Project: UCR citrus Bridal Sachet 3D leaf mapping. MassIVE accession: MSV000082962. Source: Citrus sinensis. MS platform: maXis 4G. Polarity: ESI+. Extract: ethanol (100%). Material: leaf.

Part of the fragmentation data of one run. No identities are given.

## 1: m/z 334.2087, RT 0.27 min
peak_list <- data.frame(mz = c(141.095, 144.026, 144.103, 145.108, 160.098, 161.102, 175.118, 176.113, 189.135, 200.981, 219.031, 310.988, 332.224, 334.209),
  abundance = c(9, 5, 39, 7, 100, 14, 32, 8, 29, 6, 6, 5, 9, 18))

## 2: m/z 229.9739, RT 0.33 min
peak_list <- data.frame(mz = c(105.022, 113.963, 115.089, 116.072, 118.941, 134.973, 142.093, 144.093, 158.996, 159.971, 185.135, 189.010, 193.011, 220.938),
  abundance = c(52, 100, 43, 54, 57, 39, 61, 41, 41, 54, 59, 36, 46, 46))

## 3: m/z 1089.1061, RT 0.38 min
peak_list <- data.frame(mz = c(135.071, 150.092, 151.097, 168.104, 169.108),
  abundance = c(8, 100, 10, 63, 8))

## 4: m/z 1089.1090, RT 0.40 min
peak_list <- data.frame(mz = c(135.059, 149.083, 150.092, 151.097, 168.063, 168.103, 168.165, 169.103, 302.871, 365.104, 475.376, 543.318, 665.766, 1044.328),
  abundance = c(2, 3, 100, 12, 3, 80, 2, 5, 3, 3, 3, 3, 2, 3))

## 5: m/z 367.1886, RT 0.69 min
peak_list <- data.frame(mz = c(109.031, 155.974, 160.078, 188.905, 236.855, 263.014, 264.957, 286.946, 319.005, 321.375, 322.971, 324.150, 365.153, 367.190),
  abundance = c(4, 4, 11, 5, 6, 4, 4, 4, 4, 4, 5, 4, 7, 100))

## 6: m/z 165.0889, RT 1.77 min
peak_list <- data.frame(mz = c(84.962, 125.059, 125.990, 136.953, 143.007, 146.939, 165.086),
  abundance = c(7, 7, 8, 8, 10, 9, 100))

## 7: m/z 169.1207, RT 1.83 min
peak_list <- data.frame(mz = c(109.066, 127.075, 169.120),
  abundance = c(11, 3, 100))

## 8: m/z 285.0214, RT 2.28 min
peak_list <- data.frame(mz = c(105.036, 108.043, 130.019, 156.012, 157.014, 158.008, 171.063, 180.949, 190.999, 240.005, 245.048, 247.085, 283.094, 285.024),
  abundance = c(4, 8, 3, 100, 8, 3, 3, 4, 3, 2, 5, 3, 2, 96))

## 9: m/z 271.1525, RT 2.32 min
peak_list <- data.frame(mz = c(159.049, 161.020, 177.169, 179.100, 193.056, 224.084, 228.093, 233.181, 238.143, 242.074, 251.060, 264.099, 269.135, 271.151),
  abundance = c(3, 3, 4, 3, 4, 3, 4, 4, 4, 5, 8, 4, 3, 100))

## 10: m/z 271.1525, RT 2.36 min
peak_list <- data.frame(mz = c(128.041, 178.015, 207.069, 219.996, 229.029, 233.065, 234.025, 237.022, 246.038, 247.060, 258.049, 262.037, 267.002, 271.151),
  abundance = c(10, 8, 8, 8, 8, 9, 8, 8, 8, 9, 10, 8, 9, 100))

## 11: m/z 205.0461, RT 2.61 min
peak_list <- data.frame(mz = c(87.040, 97.103, 98.975, 134.994, 145.100, 161.060, 166.909, 171.019, 171.051, 171.093, 177.008, 183.047, 192.054, 205.047),
  abundance = c(13, 16, 18, 12, 11, 12, 18, 12, 38, 13, 15, 21, 12, 100))

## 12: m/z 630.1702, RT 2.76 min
peak_list <- data.frame(mz = c(147.064, 153.019, 177.057, 303.086, 304.088, 359.046, 377.054, 395.063, 413.127, 431.135, 449.146, 465.140, 476.118, 630.167),
  abundance = c(5, 16, 12, 100, 18, 10, 13, 7, 6, 6, 11, 13, 37, 29))

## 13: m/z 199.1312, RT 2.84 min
peak_list <- data.frame(mz = c(157.981, 158.005, 199.131),
  abundance = c(13, 14, 100))

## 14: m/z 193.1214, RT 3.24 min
peak_list <- data.frame(mz = c(87.047, 119.047, 134.978, 135.106, 141.959, 146.961, 165.066, 171.043, 176.035, 177.950, 191.025, 193.123),
  abundance = c(9, 9, 13, 7, 10, 7, 11, 9, 8, 6, 12, 100))

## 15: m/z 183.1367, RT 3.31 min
peak_list <- data.frame(mz = c(105.033, 107.953, 113.966, 118.940, 123.082, 128.049, 141.965, 150.969, 154.994, 159.969, 167.037, 169.002, 177.976, 183.138),
  abundance = c(4, 4, 6, 5, 5, 6, 23, 5, 5, 16, 7, 6, 10, 100))

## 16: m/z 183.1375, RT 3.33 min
peak_list <- data.frame(mz = c(90.949, 109.102, 113.967, 120.980, 131.972, 133.975, 141.953, 156.068, 159.972, 162.060, 165.113, 166.060, 177.003, 183.135),
  abundance = c(7, 6, 6, 6, 12, 6, 10, 6, 46, 9, 6, 9, 9, 100))

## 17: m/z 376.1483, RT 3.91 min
peak_list <- data.frame(mz = c(130.064, 131.068, 233.094, 237.050, 253.022, 255.074, 259.901, 272.935, 285.053, 307.880, 311.129, 322.113, 328.944, 376.148),
  abundance = c(17, 14, 7, 7, 10, 7, 7, 7, 9, 11, 10, 12, 9, 100))

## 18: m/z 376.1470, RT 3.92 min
peak_list <- data.frame(mz = c(130.064, 174.046, 186.042, 199.073, 228.083, 288.077, 325.138, 359.111, 362.150, 367.658, 376.149),
  abundance = c(35, 7, 5, 8, 11, 9, 8, 7, 9, 7, 100))

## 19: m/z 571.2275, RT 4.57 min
peak_list <- data.frame(mz = c(117.068, 118.077, 128.057, 143.080, 145.029, 159.119, 250.132, 305.145, 323.175, 378.842, 494.048, 512.886, 569.491, 571.229),
  abundance = c(12, 6, 6, 6, 6, 38, 9, 12, 27, 6, 7, 8, 8, 100))

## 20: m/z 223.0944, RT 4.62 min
peak_list <- data.frame(mz = c(140.884, 149.009, 158.967, 164.000, 177.004, 180.996, 182.952, 196.026, 203.980, 204.996, 206.989, 209.047, 221.151, 223.096),
  abundance = c(8, 11, 9, 11, 9, 8, 26, 9, 12, 8, 11, 10, 11, 100))

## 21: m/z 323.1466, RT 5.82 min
peak_list <- data.frame(mz = c(190.989, 209.088, 232.960, 284.058, 306.690, 323.149),
  abundance = c(8, 8, 6, 7, 8, 100))

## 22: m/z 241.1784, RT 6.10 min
peak_list <- data.frame(mz = c(81.031, 115.962, 139.031, 139.075, 142.060, 153.087, 156.046, 162.066, 168.112, 169.058, 183.136, 208.028, 209.030, 211.250),
  abundance = c(93, 14, 25, 100, 12, 32, 14, 13, 34, 20, 26, 13, 15, 14))

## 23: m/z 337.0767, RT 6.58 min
peak_list <- data.frame(mz = c(131.000, 194.924, 207.061, 216.966, 226.071, 227.039, 252.122, 263.014, 303.069, 335.093, 337.076),
  abundance = c(3, 5, 5, 7, 9, 5, 7, 7, 10, 14, 100))

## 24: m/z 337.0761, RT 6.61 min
peak_list <- data.frame(mz = c(163.043, 187.122, 203.145, 217.146, 228.121, 260.058, 263.006, 265.940, 278.971, 294.001, 314.971, 319.005, 335.266, 337.077),
  abundance = c(3, 5, 2, 4, 3, 3, 3, 4, 3, 3, 4, 5, 4, 100))

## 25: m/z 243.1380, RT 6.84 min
peak_list <- data.frame(mz = c(164.983, 199.123, 200.971, 203.985, 219.021, 221.906, 233.135, 238.937, 243.135),
  abundance = c(9, 12, 7, 9, 14, 8, 11, 16, 100))

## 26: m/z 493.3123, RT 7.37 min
peak_list <- data.frame(mz = c(246.105, 271.211, 277.216, 412.952, 428.312, 443.197, 453.130, 491.369),
  abundance = c(61, 54, 57, 93, 96, 100, 57, 50))

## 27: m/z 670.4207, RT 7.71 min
peak_list <- data.frame(mz = c(122.040, 127.030, 141.050, 199.091, 232.097, 243.117, 304.144, 314.101, 315.174, 435.220, 557.327, 650.406, 667.469, 670.426),
  abundance = c(2, 2, 2, 6, 2, 3, 2, 2, 3, 5, 2, 2, 3, 100))

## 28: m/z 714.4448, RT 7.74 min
peak_list <- data.frame(mz = c(89.060, 127.040, 135.120, 166.099, 287.144, 288.136, 331.174, 350.876, 436.223, 463.243, 641.347, 701.963, 712.582, 714.450),
  abundance = c(3, 4, 3, 3, 3, 3, 3, 3, 3, 4, 4, 3, 3, 100))

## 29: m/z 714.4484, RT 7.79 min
peak_list <- data.frame(mz = c(89.060, 133.086, 199.092, 233.195, 243.133, 246.098, 287.143, 435.217, 463.253, 479.250, 583.132, 641.345, 710.512, 714.447),
  abundance = c(4, 4, 7, 3, 3, 3, 4, 8, 4, 5, 4, 6, 7, 100))

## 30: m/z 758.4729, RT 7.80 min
peak_list <- data.frame(mz = c(166.096, 171.063, 200.100, 246.114, 259.728, 359.205, 435.221, 480.260, 635.033, 680.132, 698.417, 754.516, 755.158, 758.475),
  abundance = c(4, 4, 4, 5, 5, 4, 5, 4, 4, 4, 4, 6, 5, 100))

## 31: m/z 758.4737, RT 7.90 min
peak_list <- data.frame(mz = c(177.107, 260.118, 331.177, 375.199, 400.903, 419.222, 435.222, 476.890, 715.759, 754.522, 755.530, 756.536, 756.807, 758.474),
  abundance = c(3, 4, 5, 7, 3, 5, 3, 3, 3, 14, 6, 6, 3, 100))

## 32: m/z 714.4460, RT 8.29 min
peak_list <- data.frame(mz = c(132.078, 155.068, 171.062, 178.133, 183.081, 185.076, 271.147, 287.153, 480.250, 661.108, 693.439, 710.493, 711.490, 714.446),
  abundance = c(4, 4, 4, 4, 4, 5, 9, 4, 4, 5, 5, 4, 8, 100))

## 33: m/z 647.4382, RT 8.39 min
peak_list <- data.frame(mz = c(89.059, 111.113, 133.084, 147.080, 177.109, 221.138, 233.187, 275.204, 277.213, 349.082, 522.270, 535.326, 627.469, 647.444),
  abundance = c(54, 13, 32, 17, 20, 18, 28, 12, 18, 15, 16, 18, 21, 100))

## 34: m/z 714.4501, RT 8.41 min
peak_list <- data.frame(mz = c(172.066, 177.117, 185.077, 215.098, 246.099, 271.092, 280.061, 447.096, 479.242, 486.686, 693.486, 699.188, 710.497, 714.447),
  abundance = c(4, 5, 7, 6, 4, 5, 5, 4, 8, 5, 6, 4, 8, 100))

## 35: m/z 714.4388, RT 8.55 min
peak_list <- data.frame(mz = c(89.057, 133.084, 149.096, 191.105, 199.096, 243.161, 245.106, 246.127, 273.126, 641.366, 679.939, 710.484, 711.487, 714.444),
  abundance = c(2, 2, 3, 2, 5, 3, 2, 3, 3, 2, 3, 12, 4, 100))

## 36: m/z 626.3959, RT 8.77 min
peak_list <- data.frame(mz = c(134.067, 134.088, 185.078, 215.093, 217.104, 218.076, 271.257, 375.192, 419.226, 471.880, 493.310, 553.289, 623.446, 626.394),
  abundance = c(4, 3, 3, 8, 3, 5, 3, 3, 4, 4, 4, 3, 4, 100))

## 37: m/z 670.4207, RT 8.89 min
peak_list <- data.frame(mz = c(95.049, 155.072, 156.080, 199.092, 243.120, 244.098, 277.210, 358.893, 395.985, 435.244, 463.247, 597.322, 667.387, 670.423),
  abundance = c(3, 7, 3, 4, 5, 4, 3, 3, 3, 5, 4, 5, 3, 100))

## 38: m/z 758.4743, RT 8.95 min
peak_list <- data.frame(mz = c(199.086, 218.080, 229.104, 299.168, 331.179, 348.169, 375.213, 391.196, 419.224, 435.200, 754.517, 755.453, 755.529, 758.478),
  abundance = c(8, 4, 4, 4, 9, 4, 6, 5, 7, 4, 10, 7, 7, 100))

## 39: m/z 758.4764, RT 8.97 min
peak_list <- data.frame(mz = c(179.973, 201.074, 303.142, 332.181, 347.160, 419.214, 479.242, 646.353, 686.378, 718.389, 738.503, 754.528, 755.527, 758.473),
  abundance = c(4, 6, 5, 4, 5, 8, 7, 4, 5, 5, 4, 11, 13, 100))

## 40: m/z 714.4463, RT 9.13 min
peak_list <- data.frame(mz = c(89.057, 167.093, 169.049, 315.137, 369.084, 375.180, 435.222, 463.250, 471.786, 637.894, 645.030, 710.489, 711.489, 714.445),
  abundance = c(3, 3, 4, 4, 3, 4, 6, 11, 4, 4, 4, 10, 10, 100))

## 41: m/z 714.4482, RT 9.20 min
peak_list <- data.frame(mz = c(139.066, 215.089, 216.101, 229.144, 234.188, 271.150, 332.229, 336.226, 375.197, 625.744, 641.331, 652.636, 710.492, 714.449),
  abundance = c(4, 4, 5, 4, 4, 4, 4, 4, 4, 4, 6, 4, 5, 100))

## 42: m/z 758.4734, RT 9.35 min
peak_list <- data.frame(mz = c(89.058, 149.100, 332.175, 479.207, 479.241, 523.272, 630.431, 685.003, 737.480, 753.658, 754.522, 756.285, 756.919, 758.475),
  abundance = c(3, 4, 3, 3, 3, 8, 4, 4, 6, 4, 11, 3, 4, 100))

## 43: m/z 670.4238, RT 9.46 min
peak_list <- data.frame(mz = c(87.048, 121.067, 186.087, 199.098, 232.151, 290.097, 303.152, 391.196, 419.227, 446.951, 608.989, 623.238, 665.972, 670.422),
  abundance = c(3, 3, 4, 3, 3, 3, 3, 2, 4, 3, 2, 3, 3, 100))

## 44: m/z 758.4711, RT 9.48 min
peak_list <- data.frame(mz = c(89.061, 133.053, 248.903, 262.105, 276.130, 331.176, 347.166, 436.226, 507.285, 523.282, 718.921, 754.513, 755.521, 758.470),
  abundance = c(3, 5, 4, 3, 4, 6, 6, 4, 4, 5, 4, 5, 5, 100))

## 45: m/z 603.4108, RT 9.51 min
peak_list <- data.frame(mz = c(88.048, 89.061, 133.086, 147.079, 271.148, 277.221, 278.219, 304.206, 353.216, 464.936, 491.288, 548.684, 559.392, 603.416),
  abundance = c(8, 9, 13, 15, 7, 12, 10, 7, 17, 8, 24, 8, 8, 100))

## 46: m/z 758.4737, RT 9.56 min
peak_list <- data.frame(mz = c(127.078, 135.095, 171.068, 243.127, 262.103, 315.216, 469.898, 507.271, 540.430, 685.368, 699.388, 754.506, 755.538, 758.472),
  abundance = c(3, 3, 3, 3, 3, 3, 3, 4, 3, 4, 4, 5, 4, 100))

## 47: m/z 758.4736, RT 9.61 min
peak_list <- data.frame(mz = c(183.182, 202.079, 234.168, 257.141, 268.953, 279.127, 315.178, 419.198, 507.280, 713.432, 754.514, 754.772, 755.550, 758.476),
  abundance = c(4, 4, 4, 4, 4, 5, 7, 5, 8, 4, 10, 4, 4, 100))

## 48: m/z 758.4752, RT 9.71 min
peak_list <- data.frame(mz = c(133.087, 184.890, 199.098, 277.219, 278.222, 317.164, 331.180, 350.263, 507.301, 523.269, 671.959, 754.490, 755.520, 758.472),
  abundance = c(3, 5, 7, 4, 3, 3, 7, 5, 4, 5, 3, 6, 9, 100))

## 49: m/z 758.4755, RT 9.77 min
peak_list <- data.frame(mz = c(89.058, 121.064, 215.084, 217.066, 281.904, 310.235, 331.174, 378.812, 419.228, 507.284, 523.276, 615.962, 685.374, 758.472),
  abundance = c(4, 3, 4, 4, 3, 4, 4, 4, 5, 7, 6, 4, 4, 100))

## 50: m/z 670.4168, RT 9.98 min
peak_list <- data.frame(mz = c(127.034, 171.064, 183.105, 243.117, 259.119, 271.152, 419.242, 435.224, 527.902, 597.346, 598.329, 667.195, 667.464, 670.422),
  abundance = c(3, 6, 3, 5, 5, 4, 8, 4, 3, 5, 6, 3, 4, 100))

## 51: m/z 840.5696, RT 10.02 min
peak_list <- data.frame(mz = c(89.060, 150.061, 175.105, 199.091, 233.196, 275.204, 277.215, 419.232, 748.008, 801.019, 823.531, 824.536, 838.561, 840.568),
  abundance = c(10, 2, 2, 4, 7, 3, 15, 3, 2, 3, 7, 3, 3, 100))

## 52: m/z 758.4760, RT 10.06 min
peak_list <- data.frame(mz = c(89.060, 94.081, 155.063, 175.095, 215.089, 277.216, 358.974, 419.223, 507.277, 685.396, 754.534, 755.528, 756.398, 758.470),
  abundance = c(4, 4, 4, 4, 4, 4, 4, 4, 5, 7, 4, 4, 4, 100))

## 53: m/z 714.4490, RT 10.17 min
peak_list <- data.frame(mz = c(199.095, 216.098, 235.202, 245.106, 271.154, 284.087, 287.151, 375.198, 376.208, 435.221, 710.495, 711.500, 711.905, 714.452),
  abundance = c(4, 6, 4, 5, 4, 4, 9, 4, 4, 7, 14, 10, 5, 100))

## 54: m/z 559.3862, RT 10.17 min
peak_list <- data.frame(mz = c(89.060, 119.050, 119.093, 133.085, 207.231, 221.156, 233.192, 234.191, 249.148, 277.216, 308.301, 447.249, 510.274, 559.392),
  abundance = c(31, 14, 15, 26, 10, 18, 20, 18, 14, 24, 13, 19, 12, 100))

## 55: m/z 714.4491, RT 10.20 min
peak_list <- data.frame(mz = c(146.998, 155.064, 171.060, 232.091, 243.118, 280.849, 287.148, 303.137, 391.207, 641.348, 710.478, 710.532, 711.495, 714.446),
  abundance = c(3, 4, 3, 5, 6, 3, 5, 3, 4, 4, 4, 4, 9, 100))

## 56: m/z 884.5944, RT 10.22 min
peak_list <- data.frame(mz = c(117.061, 133.087, 161.118, 189.127, 193.130, 277.221, 278.217, 434.757, 494.994, 544.685, 757.456, 854.092, 880.561, 884.593),
  abundance = c(10, 13, 9, 11, 8, 27, 16, 9, 10, 8, 8, 9, 9, 100))

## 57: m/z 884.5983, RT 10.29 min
peak_list <- data.frame(mz = c(121.055, 122.067, 133.085, 140.066, 147.086, 149.099, 177.115, 233.183, 277.218, 341.205, 358.862, 390.782, 551.295, 884.590),
  abundance = c(10, 11, 30, 11, 13, 13, 14, 11, 33, 13, 10, 14, 10, 100))

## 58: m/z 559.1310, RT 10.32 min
peak_list <- data.frame(mz = c(121.033, 133.086, 191.003, 223.060, 226.038, 255.153, 285.028, 297.078, 299.063, 301.059, 357.060, 371.101, 373.104, 559.128),
  abundance = c(5, 10, 8, 7, 8, 7, 9, 11, 8, 7, 5, 7, 8, 100))

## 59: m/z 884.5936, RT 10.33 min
peak_list <- data.frame(mz = c(89.061, 119.060, 133.088, 171.966, 177.120, 233.189, 233.215, 259.210, 277.215, 523.281, 658.265, 760.478, 867.584, 884.595),
  abundance = c(13, 14, 20, 9, 14, 47, 16, 10, 16, 10, 14, 9, 11, 100))

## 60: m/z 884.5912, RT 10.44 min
peak_list <- data.frame(mz = c(89.061, 133.084, 134.089, 147.074, 178.117, 209.009, 233.191, 252.986, 277.216, 694.661, 852.548, 867.580, 868.571, 884.599),
  abundance = c(17, 14, 7, 11, 7, 7, 10, 7, 32, 8, 7, 8, 13, 100))
